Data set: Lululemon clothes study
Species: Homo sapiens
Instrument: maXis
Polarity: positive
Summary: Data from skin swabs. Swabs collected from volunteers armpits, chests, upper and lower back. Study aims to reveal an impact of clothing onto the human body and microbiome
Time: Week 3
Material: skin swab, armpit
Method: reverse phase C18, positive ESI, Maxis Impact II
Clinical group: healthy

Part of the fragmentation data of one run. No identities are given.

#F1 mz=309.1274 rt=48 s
strong (>30%): 309.131
medium (5-30%): 151.056 165.059 166.086 175.035 182.073 221.094 248.077 276.050 290.139

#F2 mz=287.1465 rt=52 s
strong (>30%): 113.060
medium (5-30%): 156.081 183.116 202.114 211.111 226.155 254.105 261.070 270.026 272.165

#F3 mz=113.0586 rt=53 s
strong (>30%): 113.060
medium (5-30%): 95.084

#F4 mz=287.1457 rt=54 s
strong (>30%): 113.060
medium (5-30%): 114.061 137.066 174.099 183.094 200.058 202.088 215.107 254.096 272.092

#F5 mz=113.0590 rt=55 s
strong (>30%): 113.060
medium (5-30%): 95.043

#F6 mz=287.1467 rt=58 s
strong (>30%): 113.059
medium (5-30%): 114.062 127.073 181.056 217.086 218.108 229.147 230.080 250.149 252.090

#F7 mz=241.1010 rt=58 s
strong (>30%): 183.101 241.104
medium (5-30%): 116.071 171.084 176.059 178.993 180.066 181.115 207.139 222.082

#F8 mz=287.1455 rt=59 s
strong (>30%): 113.060
medium (5-30%): 113.027 114.067 142.988 183.115 208.105 218.991 231.096 246.090 271.162

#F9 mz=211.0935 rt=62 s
strong (>30%): 85.063 93.068 105.035 133.101 149.060 150.062 171.030 195.125 211.094
medium (5-30%): 107.066

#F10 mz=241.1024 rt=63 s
strong (>30%): 241.103
medium (5-30%): 95.084 97.970 123.082 136.089 167.112 188.134 199.098 209.922 223.138

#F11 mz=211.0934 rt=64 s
strong (>30%): 105.032 149.060 211.095
medium (5-30%): 95.051 97.066 121.104 135.080 141.904 193.094 195.125

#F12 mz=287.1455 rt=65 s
strong (>30%): 113.060
medium (5-30%): 116.073 139.041 149.134 175.115 183.114 233.035 248.000 267.037 271.120

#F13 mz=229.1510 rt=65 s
strong (>30%): 86.096 149.058 150.062 229.153
medium (5-30%): 105.031 115.099 153.044 183.099 211.095 212.066

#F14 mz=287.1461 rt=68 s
strong (>30%): 113.059
medium (5-30%): 107.086 113.036 120.085 154.057 160.120 175.122 189.099 256.992 273.051

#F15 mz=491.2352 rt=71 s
strong (>30%): 188.069 205.096
medium (5-30%): 175.035 190.067 206.096 221.118 279.129 291.088 343.116 489.139

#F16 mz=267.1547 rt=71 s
strong (>30%): 267.154
medium (5-30%): 102.986 147.966 152.013 159.009 191.049 191.994 199.016 249.154 265.094

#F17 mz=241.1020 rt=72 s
strong (>30%): 241.104
medium (5-30%): 99.083 113.061 165.061 175.024 179.079 200.198 222.082 223.041

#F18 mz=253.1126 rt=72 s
strong (>30%): 132.078 253.111
medium (5-30%): 85.107 139.095 162.135 171.074 193.000 206.117 218.073 233.990

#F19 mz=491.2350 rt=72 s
strong (>30%): 188.070 205.096
medium (5-30%): 189.083 206.105 227.045 281.133 281.176 319.095 319.148 337.100

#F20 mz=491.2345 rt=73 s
strong (>30%): 188.070 205.098
medium (5-30%): 193.945 205.074 206.142 223.062 226.110 305.132 368.109 371.729

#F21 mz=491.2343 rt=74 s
strong (>30%): 146.062 188.070 205.096 206.100
medium (5-30%): 144.085 189.073 194.791 223.083 361.021 387.171

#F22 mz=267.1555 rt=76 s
strong (>30%): 249.147 267.156
medium (5-30%): 120.960 128.070 137.075 159.016 166.087 189.127 211.006 228.066

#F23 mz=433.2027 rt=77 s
strong (>30%): 188.069 205.097
medium (5-30%): 130.047 171.105 189.080 206.102 225.116 233.156 360.114 361.021

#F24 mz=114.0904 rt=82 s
strong (>30%): 114.091
medium (5-30%): 97.065

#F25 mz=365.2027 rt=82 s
strong (>30%): 188.070 205.097
medium (5-30%): 90.978 97.062 144.083 167.063 181.961 189.075 233.156 253.112

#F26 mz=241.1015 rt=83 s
strong (>30%): 153.088 183.101 241.104
medium (5-30%): 105.041 121.106 169.131 194.091 212.150 223.044 223.098

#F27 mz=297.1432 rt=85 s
strong (>30%): 143.078 183.098 185.104 297.145
medium (5-30%): 95.084 114.091 166.097 167.983 183.134 220.010

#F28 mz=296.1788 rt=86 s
strong (>30%): 183.099
medium (5-30%): 114.096 116.051 135.078 149.013 160.057 169.121 179.077 229.121 247.063

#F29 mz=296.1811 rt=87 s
strong (>30%): 183.098
medium (5-30%): 118.090 125.095 133.062 137.096 139.050 145.045 187.005 253.154 265.033

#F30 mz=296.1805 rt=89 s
strong (>30%): 183.098
medium (5-30%): 86.091 120.083 150.091 164.070 165.054 166.112 167.091 183.063 209.121

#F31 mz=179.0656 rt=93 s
strong (>30%): 119.053 136.116 141.961 163.039 179.065
medium (5-30%): 143.102 159.916

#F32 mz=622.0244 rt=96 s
strong (>30%): 265.146 622.029
medium (5-30%): 307.132 307.181 311.088 401.159 525.138 529.162 537.629 606.536

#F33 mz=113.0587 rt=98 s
strong (>30%): 113.059
medium (5-30%): 91.711

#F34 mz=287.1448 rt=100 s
strong (>30%): 113.059
medium (5-30%): 113.081 155.070 157.088 186.137 189.050 210.078 211.182 229.162 273.065

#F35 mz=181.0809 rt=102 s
strong (>30%): 159.968 160.057 181.083
medium (5-30%): 97.978 115.043 124.959 141.958 153.993 166.066 177.983

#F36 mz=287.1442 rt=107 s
strong (>30%): 113.060 115.046 214.104
medium (5-30%): 114.061 219.018 227.054 231.126 269.176 280.102 285.131

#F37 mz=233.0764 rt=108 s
strong (>30%): 86.095 217.106 233.076
medium (5-30%): 125.099 139.113 153.092 155.070 179.111 196.920 199.099

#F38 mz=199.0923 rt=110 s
strong (>30%): 97.065 161.099 181.081 182.089
medium (5-30%): 93.069 130.980 139.109 183.106 190.020

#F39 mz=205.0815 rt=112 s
strong (>30%): 113.093 147.040 205.080
medium (5-30%): 98.974 130.049 159.021 161.081 162.797 165.048 188.071

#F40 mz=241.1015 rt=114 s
strong (>30%): 241.103
medium (5-30%): 83.086 84.043 107.047 149.095 169.053 181.120 183.098 195.100 203.034

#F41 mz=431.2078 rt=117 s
strong (>30%): 111.082 129.066 219.065 233.077 239.135 257.149 275.160
medium (5-30%): 185.024 251.109 286.096

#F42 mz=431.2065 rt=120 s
strong (>30%): 111.080 201.055 219.065 240.124 257.148 258.150 268.094 275.158 286.109 373.095

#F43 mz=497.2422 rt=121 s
strong (>30%): 297.141
medium (5-30%): 169.040 186.080 265.106 279.128 280.112 291.086 295.109 298.147 299.141

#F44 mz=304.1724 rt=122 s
strong (>30%): 113.059
medium (5-30%): 83.086 95.084 99.041 114.062 129.068 189.031 221.142 228.096 240.125

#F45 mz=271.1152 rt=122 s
strong (>30%): 271.117
medium (5-30%): 131.057 139.036 147.064 175.114 189.004 193.116 221.056 226.100 228.114

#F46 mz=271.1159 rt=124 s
strong (>30%): 228.114 271.119
medium (5-30%): 95.088 193.083 197.125 208.143 212.074 213.088 235.091 255.160

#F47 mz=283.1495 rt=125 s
strong (>30%): 133.086 283.151
medium (5-30%): 89.062 107.066 176.154 177.146 179.121 210.107 218.134 237.119

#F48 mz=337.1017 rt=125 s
strong (>30%): 122.079 124.067 175.032 208.096 234.090 272.124 283.083 301.168 310.909 325.085

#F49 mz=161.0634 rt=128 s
strong (>30%): 139.052 161.064
medium (5-30%): 84.964 95.026 113.965 117.043 137.031 138.988 141.984 143.070

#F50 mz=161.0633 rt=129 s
strong (>30%): 105.031 115.074 139.050 161.064
medium (5-30%): 114.097 117.036 119.965 143.049 143.067 143.125

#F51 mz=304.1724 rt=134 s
strong (>30%): 113.060
medium (5-30%): 151.074 172.115 177.046 177.117 215.133 243.100 250.105 257.155 277.094

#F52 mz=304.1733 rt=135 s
strong (>30%): 113.060
medium (5-30%): 114.071 117.034 148.044 151.042 171.117 253.077 265.116 269.139 284.109

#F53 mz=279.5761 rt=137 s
strong (>30%): 171.004 185.077 187.070 193.086 218.099 221.083 235.069 263.098 268.075 277.071

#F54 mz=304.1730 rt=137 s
strong (>30%): 113.060
medium (5-30%): 95.096 114.067 125.063 171.110 233.116 263.090 267.131 286.198 287.154

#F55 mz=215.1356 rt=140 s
strong (>30%): 155.107 215.137
medium (5-30%): 95.086 98.059 117.071 139.104 181.089 181.121 196.935 197.114

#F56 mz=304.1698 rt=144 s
strong (>30%): 113.059 130.065
medium (5-30%): 83.064 130.049 175.090 240.131 244.244 286.123 287.116 287.155

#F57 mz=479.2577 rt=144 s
strong (>30%): 251.126
medium (5-30%): 120.076 177.059 252.132 255.060 267.120 295.122 297.145 386.156 409.200

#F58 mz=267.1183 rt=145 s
strong (>30%): 249.107 267.119
medium (5-30%): 95.047 149.085 172.075 191.109 222.147 223.111 246.086 249.053

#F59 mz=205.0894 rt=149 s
strong (>30%): 183.077 205.090
medium (5-30%): 139.050 143.114 145.086 149.164 160.060 161.065 165.039 187.087

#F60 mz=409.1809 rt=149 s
strong (>30%): 278.161 409.185
medium (5-30%): 124.041 137.096 151.018 210.159 261.153 268.078 326.196 388.148

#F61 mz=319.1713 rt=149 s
strong (>30%): 319.173
medium (5-30%): 111.080 158.101 165.123 167.105 183.096 234.066 282.089 283.187 317.113

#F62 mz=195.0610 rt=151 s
strong (>30%): 195.062
medium (5-30%): 101.061 127.100 131.053 151.115 153.090 157.960 167.068 174.054 179.065

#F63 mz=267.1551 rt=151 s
strong (>30%): 249.113 267.155
medium (5-30%): 109.064 188.120 209.114 219.099 233.116 249.148 250.118 265.133

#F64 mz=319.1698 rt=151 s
strong (>30%): 319.171
medium (5-30%): 143.088 167.109 169.108 213.146 241.095 265.146 276.187 288.071 308.103

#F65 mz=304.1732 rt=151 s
strong (>30%): 113.059
medium (5-30%): 107.066 114.063 121.104 123.085 125.072 139.046 193.122 237.120 257.069

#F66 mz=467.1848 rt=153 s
strong (>30%): 467.186
medium (5-30%): 109.063 153.122 183.104 209.075 225.083 276.163 416.215 450.206 455.325

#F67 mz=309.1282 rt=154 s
strong (>30%): 309.131
medium (5-30%): 86.030 109.063 159.081 191.082 205.103 277.115 291.185 305.093 307.154

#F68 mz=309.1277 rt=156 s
strong (>30%): 309.131
medium (5-30%): 211.133 237.122 242.052 247.059 256.045 264.096 285.064 291.158 293.216

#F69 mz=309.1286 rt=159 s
strong (>30%): 309.129
medium (5-30%): 146.095 153.095 161.053 175.058 179.051 211.161 214.117 291.218 293.201

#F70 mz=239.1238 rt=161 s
strong (>30%): 239.123
medium (5-30%): 175.114 176.101 193.121 195.105 195.133 205.082 220.062 221.083 221.119

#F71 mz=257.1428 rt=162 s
strong (>30%): 93.072 117.056 129.068 147.077 209.122 210.075 221.081 238.156 240.097 244.970

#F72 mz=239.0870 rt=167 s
strong (>30%): 239.089
medium (5-30%): 99.044 130.052 133.108 177.189 190.095 192.094 193.108 221.112 221.146

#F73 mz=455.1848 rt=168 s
strong (>30%): 209.083 239.090
medium (5-30%): 151.045 181.046 217.160 239.058 240.090 241.102 277.148 439.226

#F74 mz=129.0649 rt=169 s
strong (>30%): 129.066
medium (5-30%): 83.060

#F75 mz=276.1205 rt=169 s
strong (>30%): 111.081
medium (5-30%): 99.014 155.071 161.029 165.108 185.023 219.078 228.088 242.152 269.117

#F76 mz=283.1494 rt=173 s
strong (>30%): 123.038 179.108 181.049 265.144 283.152
medium (5-30%): 166.092 203.125 221.122 223.125 265.184

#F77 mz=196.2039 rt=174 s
strong (>30%): 196.205
weak (<5%): 96.079 114.027 133.101 141.055 149.095 151.074 179.062 179.109 193.016

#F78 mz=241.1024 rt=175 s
strong (>30%): 241.102
medium (5-30%): 95.048 99.043 109.103 123.080 205.122 207.136 208.145 209.086 223.095

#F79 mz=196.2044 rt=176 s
strong (>30%): 196.204
medium (5-30%): 119.081 121.101 123.080 127.080 153.085 177.101 179.073

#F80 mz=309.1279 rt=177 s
strong (>30%): 309.131
medium (5-30%): 97.067 162.021 182.052 219.095 286.107 290.138 291.216 293.174 307.169

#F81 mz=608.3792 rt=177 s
strong (>30%): 267.160 591.360 608.386
medium (5-30%): 133.089 161.097 207.141 297.159 307.151 361.166 367.156

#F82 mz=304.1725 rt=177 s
strong (>30%): 113.060 114.065 147.074 163.059 267.195 271.087
medium (5-30%): 116.014 157.033 286.110 293.057

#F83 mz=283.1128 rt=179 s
strong (>30%): 283.115
medium (5-30%): 83.048 110.977 111.084 127.078 168.079 221.113 239.151 245.063 265.144

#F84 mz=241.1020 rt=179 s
strong (>30%): 241.100
medium (5-30%): 99.012 121.102 125.098 128.072 137.101 148.966 157.055 185.109 187.079

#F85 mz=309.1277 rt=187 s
strong (>30%): 307.151 309.130
medium (5-30%): 93.071 128.119 175.130 222.079 223.134 249.139 251.170 291.193

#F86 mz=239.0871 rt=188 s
strong (>30%): 239.087
medium (5-30%): 93.072 113.061 123.076 135.082 174.093 194.053 206.079 221.113 223.205

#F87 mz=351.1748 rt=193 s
strong (>30%): 307.078 333.158 351.175
medium (5-30%): 107.049 121.100 186.089 218.112 251.136 315.177 349.166

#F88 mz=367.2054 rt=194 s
strong (>30%): 367.208
medium (5-30%): 125.097 139.075 154.097 157.148 166.089 183.151 207.099 349.207 365.195

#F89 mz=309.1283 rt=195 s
strong (>30%): 309.131
medium (5-30%): 107.088 113.064 147.053 165.057 175.151 177.049 193.158 205.100 307.155

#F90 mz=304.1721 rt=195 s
strong (>30%): 113.059 251.158
medium (5-30%): 114.065 154.090 174.114 181.130 235.091 240.187 285.204 300.085

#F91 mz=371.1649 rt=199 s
strong (>30%): 371.168
medium (5-30%): 139.076 151.040 167.099 183.136 201.132 221.039 273.154 336.224 364.085

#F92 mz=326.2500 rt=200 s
strong (>30%): 117.091 309.227
medium (5-30%): 97.069 175.131 199.073 209.153 224.200 273.150 310.228 324.206

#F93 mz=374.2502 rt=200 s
strong (>30%): 374.253
medium (5-30%): 145.046 149.130 171.136 199.167 297.166
weak (<5%): 181.159 257.117 342.110 356.250

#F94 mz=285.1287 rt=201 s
strong (>30%): 285.127
medium (5-30%): 113.059 137.103 167.104 208.166 212.066 217.107 245.135 249.139 259.088

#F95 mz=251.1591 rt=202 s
strong (>30%): 251.161
medium (5-30%): 127.112 135.082 149.076 188.082 225.039 233.080 233.127 233.162 236.170

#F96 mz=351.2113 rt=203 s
strong (>30%): 351.214
medium (5-30%): 99.103 103.099 179.103 218.072 235.099 293.172 315.172 333.212 349.176

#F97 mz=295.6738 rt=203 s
strong (>30%): 105.070 119.088 162.021 163.015 237.154 256.157 261.176 277.021 277.143 279.983

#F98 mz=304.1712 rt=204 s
strong (>30%): 113.059
medium (5-30%): 114.060 115.039 137.058 147.108 203.054 227.157 259.178 269.212 285.175

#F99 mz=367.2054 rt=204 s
strong (>30%): 365.195 367.206
medium (5-30%): 163.011 178.017 184.069 195.042 251.125 264.100 309.162 310.166

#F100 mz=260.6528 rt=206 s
strong (>30%): 76.041 115.056 116.020 117.018 130.068 137.101 162.023 192.050 207.136 209.142
